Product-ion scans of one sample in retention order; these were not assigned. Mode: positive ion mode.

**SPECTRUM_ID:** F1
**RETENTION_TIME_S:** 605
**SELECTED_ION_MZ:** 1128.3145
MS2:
207.0312 (I=0.006), 221.0833 (I=0.028), 281.0510 (I=0.035), 295.1017 (I=0.013)
341.0169 (I=0.017), 355.0688 (I=0.100), 369.1226 (I=0.009), 415.0376 (I=0.009)
429.0897 (I=0.107), 489.0513 (I=0.005), 503.1051 (I=0.040), 577.1237 (I=0.012)
1111.2887 (I=0.028), 1128.3125 (I=1.000)

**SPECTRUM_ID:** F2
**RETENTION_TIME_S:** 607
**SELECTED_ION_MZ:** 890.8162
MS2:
88.1133 (I=0.353), 575.5007 (I=0.031), 577.5187 (I=0.217), 579.5331 (I=0.026)
603.5309 (I=0.049), 605.5490 (I=0.016), 873.7496 (I=0.042), 890.8087 (I=1.000)

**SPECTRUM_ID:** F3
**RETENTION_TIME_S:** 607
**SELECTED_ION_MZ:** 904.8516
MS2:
74.0984 (I=0.040), 102.1289 (I=1.000), 603.5375 (I=0.036), 887.7174 (I=0.045)

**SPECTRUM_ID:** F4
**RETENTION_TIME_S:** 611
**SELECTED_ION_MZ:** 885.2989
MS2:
563.5035 (I=0.979), 564.5078 (I=1.000), 575.5046 (I=0.203), 576.5033 (I=0.179)
580.8306 (I=0.383), 581.8353 (I=0.192), 611.5054 (I=0.195), 612.5054 (I=0.226)
612.8829 (I=0.173), 626.5225 (I=0.252), 866.8301 (I=0.431), 867.8378 (I=0.869)
868.7458 (I=0.505), 885.2903 (I=0.929)

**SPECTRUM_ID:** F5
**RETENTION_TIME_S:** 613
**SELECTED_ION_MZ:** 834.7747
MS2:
263.2369 (I=0.039), 535.4721 (I=0.473), 537.4876 (I=0.999), 547.4725 (I=0.150)
549.4880 (I=0.279), 561.4874 (I=1.000), 563.5035 (I=0.382), 575.5027 (I=0.956)
577.5168 (I=0.132), 589.5190 (I=0.196), 817.7275 (I=0.061)

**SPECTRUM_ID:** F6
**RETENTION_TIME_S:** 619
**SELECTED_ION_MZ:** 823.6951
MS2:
521.4568 (I=0.043), 522.4596 (I=0.075), 523.4719 (I=0.522), 524.4753 (I=0.738)
549.4874 (I=0.679), 550.4905 (I=1.000), 551.5026 (I=0.197), 552.5064 (I=0.382)
577.5186 (I=0.355), 578.5220 (I=0.705), 606.5530 (I=0.050), 806.7297 (I=0.052)

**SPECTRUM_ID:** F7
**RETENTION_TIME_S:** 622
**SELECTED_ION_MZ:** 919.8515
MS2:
88.1138 (I=0.095), 613.8899 (I=0.474), 614.8939 (I=1.000), 615.8969 (I=0.258)
919.8488 (I=0.427)

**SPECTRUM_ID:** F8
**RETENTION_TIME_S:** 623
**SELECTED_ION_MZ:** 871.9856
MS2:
250.2432 (I=0.172), 265.2798 (I=0.133), 537.4811 (I=0.189), 550.4837 (I=0.320)
572.5663 (I=0.196), 574.5023 (I=0.457), 574.5834 (I=0.718), 575.5101 (I=0.131)
576.5085 (I=1.000), 597.4702 (I=0.266), 599.4918 (I=0.200), 614.6063 (I=0.270)
784.5787 (I=0.229), 854.7328 (I=0.319)

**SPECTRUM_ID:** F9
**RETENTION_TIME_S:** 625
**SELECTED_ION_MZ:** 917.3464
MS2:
611.8778 (I=0.192), 612.8820 (I=0.913), 613.8888 (I=0.711), 614.8933 (I=0.124)
917.3397 (I=1.000)

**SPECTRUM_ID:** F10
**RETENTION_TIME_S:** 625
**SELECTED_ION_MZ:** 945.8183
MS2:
88.1136 (I=1.000), 89.1165 (I=0.116)

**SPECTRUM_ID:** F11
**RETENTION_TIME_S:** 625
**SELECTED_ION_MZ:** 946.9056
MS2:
88.1134 (I=1.000), 89.1165 (I=0.194), 102.1288 (I=0.823)

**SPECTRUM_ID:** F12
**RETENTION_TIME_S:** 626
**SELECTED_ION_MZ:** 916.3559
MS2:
610.8691 (I=0.097), 611.8784 (I=1.000), 612.8857 (I=0.929), 613.8918 (I=0.362)
614.8931 (I=0.045)

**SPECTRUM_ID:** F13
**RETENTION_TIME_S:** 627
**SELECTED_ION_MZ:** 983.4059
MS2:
88.1135 (I=0.212), 100.1142 (I=0.196), 102.1328 (I=0.027), 429.0853 (I=0.032)
603.5167 (I=0.038), 923.6672 (I=0.024), 966.7014 (I=0.057), 966.8117 (I=0.092)
980.7167 (I=0.024), 983.3989 (I=1.000)

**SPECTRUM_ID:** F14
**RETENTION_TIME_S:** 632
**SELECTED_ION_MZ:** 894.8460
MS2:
88.1134 (I=0.183), 551.4929 (I=0.007), 552.5094 (I=0.024), 577.5145 (I=0.010)
578.5166 (I=0.031), 623.5035 (I=0.009), 829.6747 (I=0.012), 834.7444 (I=0.009)
859.6982 (I=0.013), 877.7267 (I=0.011), 892.0292 (I=0.008), 894.8397 (I=1.000)

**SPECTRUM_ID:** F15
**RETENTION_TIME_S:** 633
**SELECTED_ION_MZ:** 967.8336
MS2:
882.7542 (I=1.000), 967.8366 (I=0.823)

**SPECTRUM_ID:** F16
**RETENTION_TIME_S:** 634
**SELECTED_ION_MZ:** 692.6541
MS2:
369.3529 (I=0.457), 370.3560 (I=1.000), 371.3599 (I=0.657), 675.5946 (I=0.036)

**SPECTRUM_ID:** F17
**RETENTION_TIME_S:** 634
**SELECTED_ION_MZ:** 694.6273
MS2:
369.3569 (I=0.040), 370.3545 (I=0.181), 371.3597 (I=0.266), 372.3618 (I=0.186)
373.3659 (I=0.071), 579.5344 (I=1.000), 694.6340 (I=0.221)

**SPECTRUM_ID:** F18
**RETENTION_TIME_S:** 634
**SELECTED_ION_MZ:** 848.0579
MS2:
548.4597 (I=0.266), 548.4881 (I=0.533), 548.5928 (I=0.266), 549.4755 (I=0.444)
549.5013 (I=0.400), 550.4803 (I=0.178), 550.5195 (I=0.400), 573.4635 (I=0.544)
574.4779 (I=0.091), 575.5012 (I=1.000), 576.4755 (I=0.273), 576.5018 (I=0.546)
812.8527 (I=0.108), 830.8578 (I=0.328)

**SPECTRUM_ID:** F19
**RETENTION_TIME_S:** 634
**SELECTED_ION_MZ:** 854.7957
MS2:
524.4637 (I=0.024), 525.4850 (I=0.024), 551.5010 (I=0.020), 552.5073 (I=0.044)
553.5122 (I=0.101), 554.5112 (I=0.101), 555.5200 (I=0.044), 578.5233 (I=0.037)
579.5246 (I=0.110), 580.5300 (I=0.187), 581.5299 (I=0.150), 608.5717 (I=0.025)
609.5620 (I=0.019), 854.7979 (I=1.000)

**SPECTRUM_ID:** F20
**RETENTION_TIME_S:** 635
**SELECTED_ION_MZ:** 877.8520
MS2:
265.2525 (I=0.052), 575.5029 (I=0.199), 576.5054 (I=0.316), 577.5157 (I=0.739)
578.5191 (I=1.000), 579.5336 (I=0.385), 580.5345 (I=0.294), 603.5316 (I=0.574)
604.5355 (I=0.852), 605.5534 (I=0.041), 606.5482 (I=0.070), 860.7767 (I=0.169)
875.0002 (I=0.046)

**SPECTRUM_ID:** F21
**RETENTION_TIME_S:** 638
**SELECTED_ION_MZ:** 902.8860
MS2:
263.2382 (I=0.053), 265.2538 (I=0.043), 339.2910 (I=0.048), 341.3061 (I=0.031)
575.5034 (I=0.077), 577.5197 (I=0.132), 601.5173 (I=0.778), 603.5323 (I=1.000)
605.5478 (I=0.710), 629.5505 (I=0.201), 867.7784 (I=0.048), 885.7900 (I=0.322)
899.9276 (I=0.047)

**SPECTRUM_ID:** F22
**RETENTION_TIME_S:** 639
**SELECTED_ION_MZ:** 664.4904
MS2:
175.1461 (I=0.031), 367.3438 (I=0.032), 369.3523 (I=1.000), 496.2439 (I=0.040)
563.4015 (I=0.033), 577.4273 (I=0.034), 608.3898 (I=0.062), 629.5312 (I=0.062)
647.4380 (I=0.044), 647.5587 (I=0.072)

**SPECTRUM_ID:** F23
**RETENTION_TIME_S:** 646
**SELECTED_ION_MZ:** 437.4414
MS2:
88.1134 (I=1.000), 102.1297 (I=0.061), 350.1846 (I=0.109), 350.2161 (I=0.034)
350.2602 (I=0.034), 350.3384 (I=0.052), 377.2560 (I=0.052), 392.2820 (I=0.036)
437.4458 (I=0.564)

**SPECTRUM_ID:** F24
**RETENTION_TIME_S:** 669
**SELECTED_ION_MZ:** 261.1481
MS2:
88.1142 (I=0.335), 98.9753 (I=1.000), 99.9827 (I=0.269), 140.0008 (I=0.372)
140.9624 (I=0.143), 141.0021 (I=0.207), 142.0358 (I=0.281), 156.9962 (I=0.135)
159.0383 (I=0.186), 160.0037 (I=0.696), 160.0338 (I=0.272), 201.0672 (I=0.373)
201.1230 (I=0.152), 219.1265 (I=0.159)

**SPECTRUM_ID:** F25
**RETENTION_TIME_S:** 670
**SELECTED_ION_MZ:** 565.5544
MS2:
88.1126 (I=0.060), 99.1146 (I=0.029), 102.1294 (I=0.052), 134.0876 (I=0.007)
362.1844 (I=0.106), 478.2644 (I=0.038), 530.8845 (I=0.027), 565.5573 (I=1.000)

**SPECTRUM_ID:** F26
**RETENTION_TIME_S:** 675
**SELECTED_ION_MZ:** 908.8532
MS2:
495.4407 (I=0.009), 523.4717 (I=0.056), 551.5016 (I=0.084), 579.5340 (I=0.063)
607.5640 (I=0.255), 635.5964 (I=0.252), 663.6262 (I=0.062), 691.6572 (I=0.013)
908.8603 (I=1.000)

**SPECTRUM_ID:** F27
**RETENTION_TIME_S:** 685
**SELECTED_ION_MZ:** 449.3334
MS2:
59.0637 (I=1.000), 88.1129 (I=0.050), 102.1296 (I=0.162), 366.1940 (I=0.030)
389.1367 (I=0.056)

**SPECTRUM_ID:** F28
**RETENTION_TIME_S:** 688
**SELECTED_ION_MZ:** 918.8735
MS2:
575.5014 (I=0.127), 603.5353 (I=0.022), 617.5878 (I=0.033), 619.6017 (I=0.213)
621.6179 (I=0.481), 645.6177 (I=0.605), 647.6323 (I=0.097), 673.6473 (I=0.038)
901.8604 (I=0.094), 918.8789 (I=1.000)

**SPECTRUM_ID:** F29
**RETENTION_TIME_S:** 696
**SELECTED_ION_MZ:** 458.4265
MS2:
88.1128 (I=1.000), 398.2869 (I=0.064)

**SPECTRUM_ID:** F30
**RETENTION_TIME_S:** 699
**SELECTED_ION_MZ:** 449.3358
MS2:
59.0630 (I=0.452), 102.1284 (I=0.046), 449.3409 (I=1.000)

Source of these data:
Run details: run type: pooled QC; method: reversed-phase LC-MS, positive mode, QTOF
Dataset: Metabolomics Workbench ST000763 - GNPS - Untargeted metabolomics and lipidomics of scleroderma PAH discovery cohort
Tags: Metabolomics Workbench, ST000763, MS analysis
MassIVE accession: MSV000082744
